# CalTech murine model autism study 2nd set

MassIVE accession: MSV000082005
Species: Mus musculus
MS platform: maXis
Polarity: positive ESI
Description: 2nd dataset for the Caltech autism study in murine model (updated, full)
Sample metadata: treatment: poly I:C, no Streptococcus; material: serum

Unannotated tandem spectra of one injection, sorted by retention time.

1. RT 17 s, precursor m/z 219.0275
85.029;100
144.101;31
159.064;40
167.017;7
182.029;8
184.936;7
184.982;22
185.019;6
202.072;6
219.026;25

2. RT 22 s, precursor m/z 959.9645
543.972;8
657.974;12
748.665;8
789.904;9
790.008;11
921.880;8
922.011;100
922.995;13
951.613;7
959.964;87

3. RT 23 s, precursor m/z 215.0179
75.005;11
84.957;12
120.040;14
127.039;17
131.930;16
160.910;10
190.980;12
191.050;14
193.003;39
215.019;100

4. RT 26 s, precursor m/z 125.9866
84.959;100
96.993;14
102.972;44
120.979;10
124.034;33
125.990;12

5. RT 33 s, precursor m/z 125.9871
84.960;100
102.968;27
110.978;12

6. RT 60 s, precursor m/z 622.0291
193.001;9
244.260;6
245.935;6
254.941;5
289.936;5
292.933;5
310.990;5
331.950;16
540.005;8
622.029;100

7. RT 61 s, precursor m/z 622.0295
208.962;4
232.911;5
270.983;4
393.975;13
395.967;6
414.985;5
456.007;5
540.005;15
562.178;5
622.027;100

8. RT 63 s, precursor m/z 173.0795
83.021;13
84.961;100
102.973;10
126.972;11
130.958;10
132.007;10
150.014;14
161.937;19
162.006;28
167.926;10

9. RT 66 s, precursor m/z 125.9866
84.960;100
98.000;11
102.970;14
108.984;15
115.034;9
124.037;8

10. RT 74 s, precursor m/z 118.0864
116.935;8
116.968;5
117.982;11
118.086;100

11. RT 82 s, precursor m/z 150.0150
84.961;11
108.913;8
121.963;10
127.012;12
128.006;8
132.003;32
135.033;12
146.032;13
146.998;14
150.015;100

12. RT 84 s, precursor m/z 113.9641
90.947;12
112.031;20
113.964;100

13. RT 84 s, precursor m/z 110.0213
78.001;22
83.945;21
87.004;100
88.006;18
96.010;88
98.939;8
99.014;43
105.015;13
105.120;8

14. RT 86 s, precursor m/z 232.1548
85.025;20
139.012;12
144.103;12
159.965;17
175.979;12
180.976;12
181.082;12
190.957;14
213.120;11
232.152;100

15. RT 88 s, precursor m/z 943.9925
95.013;17
205.097;11
317.196;11
478.263;11
498.810;11
542.881;10
703.776;11
764.807;11
778.114;13
943.995;100

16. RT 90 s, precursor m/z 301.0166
173.015;15
185.086;21
186.090;51
188.072;21
204.029;15
220.995;16
221.060;100
222.065;39
223.051;18
301.015;28

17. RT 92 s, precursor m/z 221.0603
157.050;10
158.924;11
173.889;11
185.081;17
186.090;36
187.093;13
195.130;12
196.939;10
205.036;9
221.057;100

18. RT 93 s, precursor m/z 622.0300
146.061;6
188.075;5
205.097;15
207.991;5
222.962;5
289.947;5
349.967;6
353.948;4
393.975;8
622.032;100

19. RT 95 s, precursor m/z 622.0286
164.947;6
247.930;8
265.940;7
275.939;6
309.955;12
331.958;9
368.089;7
393.968;11
539.997;16
622.028;100

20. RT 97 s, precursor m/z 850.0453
247.931;13
536.437;17
543.961;14
563.970;14
656.989;14
675.992;23
680.793;13
808.004;100
809.002;15
850.034;21

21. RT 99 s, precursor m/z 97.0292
86.007;100
87.005;58
97.030;71

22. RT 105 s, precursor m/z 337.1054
144.082;12
188.009;11
207.066;12
215.032;16
267.997;13
269.971;11
272.960;11
300.948;12
335.155;15
337.104;100

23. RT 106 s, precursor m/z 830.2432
187.077;20
333.096;20
342.942;23
790.266;89
790.767;100
791.275;42
791.336;25
791.776;40
793.282;37
830.245;38

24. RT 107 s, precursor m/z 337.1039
184.952;9
222.027;7
270.902;10
289.116;9
294.008;7
311.952;8
319.292;12
330.916;8
335.022;11
337.106;100

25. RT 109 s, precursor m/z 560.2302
175.097;12
217.083;14
279.098;15
416.180;12
453.528;13
461.913;13
483.401;13
501.202;18
506.962;13
560.228;100

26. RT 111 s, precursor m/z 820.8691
217.082;15
465.153;18
505.212;24
507.975;16
575.330;19
638.945;17
652.966;19
679.034;20
685.308;29
820.865;100

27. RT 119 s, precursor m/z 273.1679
82.948;12
130.065;8
142.030;7
198.952;13
199.947;13
210.929;9
216.135;7
222.075;9
260.024;9
273.166;100

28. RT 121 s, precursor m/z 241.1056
155.030;7
167.111;7
189.047;5
197.171;5
201.014;4
208.999;3
217.013;3
222.090;2
241.106;100

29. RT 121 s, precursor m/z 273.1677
164.977;6
176.973;8
185.089;5
209.953;6
215.946;9
233.967;8
252.096;6
268.854;6
271.151;5
273.169;100

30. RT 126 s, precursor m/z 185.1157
117.982;8
141.958;12
153.961;7
160.969;9
163.005;11
163.118;13
173.004;8
180.025;8
181.947;10
185.116;100
